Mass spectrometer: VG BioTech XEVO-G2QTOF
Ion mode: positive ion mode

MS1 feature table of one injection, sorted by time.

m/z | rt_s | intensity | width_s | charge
217.160 | 332 | 2.6e2 | 7 | -
159.115 | 332 | 2.6e2 | 19 | -
109.064 | 332 | 2.5e2 | 12 | -
379.119 | 332 | 2.4e2 | 20 | -
682.243 | 334 | 7.9e2 | 9 | -
275.203 | 334 | 7.8e2 | 7 | -
233.188 | 334 | 5.9e2 | 12 | -
107.085 | 334 | 5.3e2 | 15 | -
171.091 | 334 | 4.7e2 | 19 | -
618.267 | 334 | 3.4e2 | 18 | -
548.325 | 334 | 3.1e2 | 20 | -
618.244 | 334 | 3.0e2 | 11 | -
95.086 | 334 | 2.6e2 | 13 | -
639.203 | 334 | 2.6e2 | 13 | -
553.301 | 334 | 2.5e2 | 9 | -
282.161 | 334 | 2.0e2 | 11 | -
437.265 | 334 | 1.5e2 | 16 | -
639.179 | 336 | 4.1e2 | 8 | -
685.304 | 336 | 1.7e2 | 11 | -
301.213 | 337 | 4.6e2 | 9 | -
123.116 | 337 | 2.0e2 | 16 | -
149.131 | 338 | 6.1e2 | 12 | -
551.289 | 338 | 6.1e2 | 5 | -
209.117 | 338 | 1.8e2 | 7 | -
719.329 | 339 | 7.3e2 | 9 | -
435.252 | 339 | 6.5e2 | 9 | -
499.254 | 339 | 4.4e2 | 7 | -
483.316 | 339 | 3.2e2 | 6 | -
147.118 | 339 | 2.8e2 | 50 | -
110.018 | 339 | 2.0e2 | 8 | -
187.060 | 341 | 4.4e2 | 6 | -
111.020 | 341 | 4.2e2 | 15 | -
435.261 | 341 | 3.5e2 | 20 | -
158.962 | 341 | 3.5e2 | 10 | -
112.017 | 341 | 2.4e2 | 7 | -
561.243 | 341 | 2.1e2 | 16 | -
109.028 | 341 | 1.9e2 | 9 | -
127.038 | 343 | 5.2e2 | 11 | -
553.242 | 343 | 1.8e2 | 11 | -
255.210 | 344 | 8.1e2 | 11 | -
